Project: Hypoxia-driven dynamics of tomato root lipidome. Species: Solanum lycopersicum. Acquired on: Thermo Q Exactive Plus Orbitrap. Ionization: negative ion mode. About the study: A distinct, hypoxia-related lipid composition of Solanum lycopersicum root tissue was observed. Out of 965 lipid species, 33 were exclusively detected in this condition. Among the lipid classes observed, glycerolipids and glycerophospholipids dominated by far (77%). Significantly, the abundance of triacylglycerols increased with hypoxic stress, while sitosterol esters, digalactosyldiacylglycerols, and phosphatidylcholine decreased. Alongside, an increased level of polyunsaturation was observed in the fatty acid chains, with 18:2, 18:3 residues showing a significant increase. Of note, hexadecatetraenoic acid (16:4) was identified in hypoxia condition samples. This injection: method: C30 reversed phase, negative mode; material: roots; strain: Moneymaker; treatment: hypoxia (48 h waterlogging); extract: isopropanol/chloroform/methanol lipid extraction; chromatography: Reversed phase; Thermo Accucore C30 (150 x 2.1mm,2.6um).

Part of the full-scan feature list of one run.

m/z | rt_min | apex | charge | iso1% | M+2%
378.1461 | 4.37 | 1.1e5 | 1 | 25 | -
112.9884 | 4.37 | 9.7e4 | - | - | -
372.1248 | 4.42 | 2.0e5 | 1 | 25 | -
327.1272 | 4.42 | 1.3e5 | - | - | -
144.9283 | 4.42 | 1.0e5 | - | - | -
116.9314 | 4.42 | 6.5e4 | - | - | -
112.9977 | 4.44 | 5.3e4 | - | - | -
115.8800 | 4.48 | 9.0e4 | - | - | -
144.9794 | 4.49 | 8.7e4 | - | - | -
131.0338 | 4.52 | 3.1e5 | - | - | -
205.8391 | 4.52 | 2.1e5 | - | - | -
201.1127 | 4.52 | 9.3e4 | - | - | -
217.8652 | 4.52 | 7.8e4 | - | - | -
117.0179 | 4.54 | 2.8e5 | - | - | -
112.9978 | 4.54 | 1.3e5 | - | - | -
737.3971 | 4.59 | 1.0e5 | 1 | 33 | -
471.3806 | 4.59 | 7.8e4 | - | - | -
115.9153 | 4.70 | 1.2e5 | - | - | -
116.0340 | 4.70 | 1.1e5 | - | - | -
188.1002 | 4.70 | 7.6e4 | - | - | -
277.8749 | 4.70 | 6.3e4 | - | - | -
196.8538 | 4.70 | 5.3e4 | - | - | -
197.8073 | 4.72 | 3.2e5 | - | - | -
195.8102 | 4.72 | 2.7e5 | - | - | -
179.8915 | 4.72 | 2.0e5 | - | - | -
163.8964 | 4.72 | 1.9e5 | - | - | -
293.8698 | 4.72 | 1.8e5 | 1 | 22 | 44
199.8044 | 4.72 | 1.6e5 | - | - | -
170.8323 | 4.72 | 9.1e4 | - | - | -
215.8680 | 4.72 | 8.2e4 | - | - | -
181.8886 | 4.72 | 7.3e4 | - | - | -
163.8394 | 4.72 | 6.6e4 | - | - | -
168.8352 | 4.72 | 6.4e4 | - | - | -
209.8332 | 4.72 | 6.3e4 | - | - | -
312.7691 | 4.72 | 6.1e4 | - | - | -
257.8192 | 4.72 | 5.8e4 | - | - | -
137.8906 | 4.72 | 5.8e4 | - | - | -
165.8935 | 4.72 | 5.7e4 | - | - | -
135.8936 | 4.75 | 2.2e5 | - | - | -
207.8362 | 4.75 | 2.1e5 | - | - | -
205.8391 | 4.75 | 1.8e5 | - | - | -
319.8172 | 4.75 | 1.6e5 | - | - | -
321.8142 | 4.75 | 1.5e5 | - | - | -
297.2437 | 4.75 | 1.1e5 | 1 | 19 | -
132.8990 | 4.75 | 1.0e5 | - | - | -
165.8363 | 4.75 | 7.1e4 | - | - | -
153.8675 | 4.75 | 6.6e4 | - | - | -
217.8651 | 4.75 | 6.6e4 | - | - | -
172.8293 | 4.75 | 6.2e4 | - | - | -
322.7977 | 4.75 | 5.9e4 | - | - | -
329.8460 | 4.75 | 5.4e4 | - | - | -
144.9173 | 4.80 | 8.5e4 | - | - | -
144.8659 | 4.82 | 9.2e4 | - | - | -
112.9455 | 4.82 | 8.2e4 | - | - | -
102.9321 | 4.82 | 6.5e4 | - | - | -
116.9315 | 4.85 | 6.5e4 | - | - | -
100.9246 | 4.88 | 4.9e5 | - | - | -
371.8859 | 4.88 | 5.7e4 | - | - | -
129.9351 | 4.88 | 5.5e4 | - | - | -
568.3621 | 4.90 | 2.9e5 | 1 | 25 | -
257.9085 | 4.90 | 2.5e5 | - | - | -
115.9152 | 4.90 | 1.4e5 | - | - | -
305.8967 | 4.90 | 5.9e4 | - | - | -
158.8922 | 4.90 | 5.2e4 | - | - | -
213.9181 | 4.92 | 1.2e5 | - | - | -
112.9802 | 4.97 | 6.9e4 | - | - | -
117.9177 | 4.99 | 5.7e5 | - | - | -
304.8986 | 4.99 | 1.9e5 | - | - | -
144.9283 | 4.99 | 9.1e4 | - | - | -
197.8559 | 5.01 | 9.3e4 | - | - | -
301.9041 | 5.01 | 9.0e4 | - | - | -
398.1402 | 5.01 | 7.4e4 | 1 | 29 | -
490.7860 | 5.01 | 7.0e4 | - | - | -
417.8760 | 5.06 | 2.0e5 | 1 | 44 | 15
115.9154 | 5.06 | 1.2e5 | - | - | -
112.9800 | 5.06 | 6.7e4 | - | - | -
115.9606 | 5.08 | 1.1e5 | - | - | -
480.3097 | 5.12 | 2.7e5 | 1 | 27 | -
285.2437 | 5.12 | 9.4e4 | 1 | 28 | -
144.8658 | 5.15 | 8.7e4 | - | - | -
116.8864 | 5.15 | 6.3e4 | - | - | -
115.8791 | 5.17 | 1.2e5 | - | - | -
112.9450 | 5.19 | 8.2e4 | - | - | -
148.9177 | 5.21 | 2.2e5 | - | - | -
115.9153 | 5.24 | 1.2e5 | - | - | -
144.9161 | 5.27 | 9.2e4 | - | - | -
117.9177 | 5.29 | 5.5e5 | - | - | -
115.9595 | 5.29 | 1.3e5 | - | - | -
113.0232 | 5.32 | 1.9e5 | - | - | -
112.9881 | 5.34 | 1.2e5 | - | - | -
484.9544 | 5.34 | 6.4e4 | - | - | -
471.3329 | 5.34 | 5.5e4 | - | - | -
158.9674 | 5.36 | 1.3e5 | - | - | -
112.9800 | 5.36 | 1.2e5 | - | - | -
779.4073 | 5.36 | 1.2e5 | 1 | 43 | -
408.1609 | 5.39 | 9.0e4 | 1 | 37 | -
482.9574 | 5.39 | 5.2e4 | - | - | -
111.0074 | 5.42 | 5.6e4 | - | - | -
342.2075 | 5.44 | 1.7e5 | 1 | 28 | -
112.9978 | 5.44 | 5.7e4 | - | - | -
437.2058 | 5.44 | 5.3e4 | - | - | -
116.9689 | 5.47 | 5.4e4 | - | - | -
128.9273 | 5.50 | 1.4e5 | - | - | -
159.0400 | 5.50 | 1.2e5 | - | - | -
329.9017 | 5.50 | 7.0e4 | - | - | -
144.9270 | 5.50 | 5.7e4 | - | - | -
349.2420 | 5.52 | 1.5e5 | - | - | -
375.2754 | 5.52 | 1.3e5 | - | - | -
496.9732 | 5.52 | 1.1e5 | - | - | -
428.1870 | 5.52 | 8.8e4 | 1 | 44 | -
150.9799 | 5.52 | 6.6e4 | - | - | -
510.9888 | 5.52 | 6.4e4 | - | - | -
265.1445 | 5.52 | 6.3e4 | - | - | -
395.1532 | 5.52 | 6.3e4 | - | - | -
530.9342 | 5.52 | 5.4e4 | - | - | -
114.9327 | 5.55 | 5.2e5 | - | - | -
339.2330 | 5.55 | 5.0e5 | 1 | 30 | -
325.2386 | 5.55 | 2.4e5 | 1 | 20 | -
115.8795 | 5.55 | 1.4e5 | - | - | -
112.9458 | 5.55 | 1.3e5 | - | - | -
112.9884 | 5.55 | 1.3e5 | - | - | -
115.9154 | 5.55 | 1.3e5 | - | - | -
383.2595 | 5.55 | 1.2e5 | 1 | 29 | -
144.9587 | 5.55 | 9.1e4 | - | - | -
377.1640 | 5.55 | 8.9e4 | - | - | -
498.9700 | 5.55 | 8.1e4 | - | - | -
532.9311 | 5.55 | 6.6e4 | - | - | -
100.9447 | 5.55 | 5.4e4 | - | - | -
658.3907 | 5.55 | 5.1e4 | - | - | -
538.1334 | 5.58 | 2.4e5 | 1 | 43 | -
158.9690 | 5.58 | 1.7e5 | - | - | -
422.1617 | 5.58 | 1.3e5 | - | - | -
248.9603 | 5.58 | 1.3e5 | - | - | -
158.9081 | 5.58 | 1.3e5 | - | - | -
159.0378 | 5.58 | 1.1e5 | - | - | -
116.9238 | 5.58 | 9.4e4 | - | - | -
226.9781 | 5.60 | 2.9e5 | - | - | -
112.9803 | 5.60 | 1.3e5 | - | - | -
115.9151 | 5.63 | 1.6e5 | - | - | -
313.2387 | 5.66 | 1.6e5 | - | - | -
591.2615 | 5.66 | 1.2e5 | - | - | -
144.9281 | 5.68 | 1.0e5 | - | - | -
144.9791 | 5.68 | 8.5e4 | - | - | -
116.9679 | 5.68 | 7.0e4 | - | - | -
386.1405 | 5.71 | 1.2e5 | - | - | -
341.1425 | 5.71 | 8.4e4 | - | - | -
116.9227 | 5.71 | 5.2e4 | - | - | -
130.9278 | 5.76 | 3.5e5 | - | - | -
115.9158 | 5.79 | 1.3e5 | - | - | -
115.9596 | 5.79 | 1.3e5 | 1 | 15 | -
408.3350 | 5.79 | 9.0e4 | - | - | -
265.1446 | 5.79 | 6.0e4 | - | - | -
116.8857 | 5.84 | 6.3e4 | - | - | -
213.9181 | 5.86 | 1.2e5 | - | - | -
144.9796 | 5.86 | 8.2e4 | - | - | -
144.8670 | 5.86 | 8.2e4 | - | - | -
163.8963 | 5.91 | 8.1e4 | - | - | -
299.2593 | 5.94 | 1.9e5 | 1 | 20 | -
173.9253 | 5.96 | 3.9e5 | - | - | -
293.8698 | 5.96 | 9.3e4 | 1 | 33 | 39
116.9311 | 5.96 | 6.6e4 | - | - | -
158.8921 | 5.96 | 5.1e4 | - | - | -
457.3174 | 5.98 | 6.0e4 | - | - | -
163.9209 | 6.03 | 6.3e4 | - | - | -
179.8914 | 6.05 | 8.3e4 | - | - | -
116.9235 | 6.05 | 7.5e4 | - | - | -
116.9324 | 6.05 | 5.7e4 | - | - | -
193.9307 | 6.08 | 8.2e4 | - | - | -
471.3326 | 6.08 | 6.4e4 | - | - | -
665.3578 | 6.10 | 6.9e4 | - | - | -
144.9270 | 6.10 | 6.8e4 | - | - | -
115.9603 | 6.13 | 1.2e5 | - | - | -
144.9796 | 6.13 | 7.9e4 | - | - | -
100.9245 | 6.17 | 4.5e5 | - | - | -
228.8535 | 6.17 | 7.3e4 | - | - | -
116.9314 | 6.17 | 7.3e4 | - | - | -
417.8759 | 6.19 | 2.3e5 | 1 | 39 | 16
144.9283 | 6.19 | 1.0e5 | - | - | -
112.9883 | 6.19 | 8.5e4 | - | - | -
158.8920 | 6.19 | 5.7e4 | - | - | -
241.9134 | 6.19 | 5.5e4 | - | - | -
112.9800 | 6.21 | 7.9e4 | - | - | -
144.9176 | 6.23 | 8.4e4 | - | - | -
301.9040 | 6.23 | 7.9e4 | - | - | -
101.9227 | 6.26 | 1.5e5 | - | - | -
144.8651 | 6.28 | 8.9e4 | - | - | -
287.9037 | 6.32 | 6.3e4 | - | - | -
100.9245 | 6.34 | 4.6e5 | - | - | -
115.8781 | 6.34 | 1.2e5 | - | - | -
371.8858 | 6.34 | 6.0e4 | - | - | -
115.9593 | 6.37 | 1.2e5 | - | - | -
244.8486 | 6.39 | 9.6e4 | - | - | -
206.8827 | 6.39 | 7.9e4 | - | - | -
115.9151 | 6.42 | 1.2e5 | - | - | -
144.9162 | 6.44 | 8.6e4 | - | - | -
116.9690 | 6.44 | 5.5e4 | - | - | -
115.9156 | 6.46 | 1.1e5 | - | - | -
257.9085 | 6.49 | 2.3e5 | - | - | -
299.2593 | 6.49 | 1.6e5 | 1 | 19 | -
201.8489 | 6.51 | 6.3e4 | - | - | -
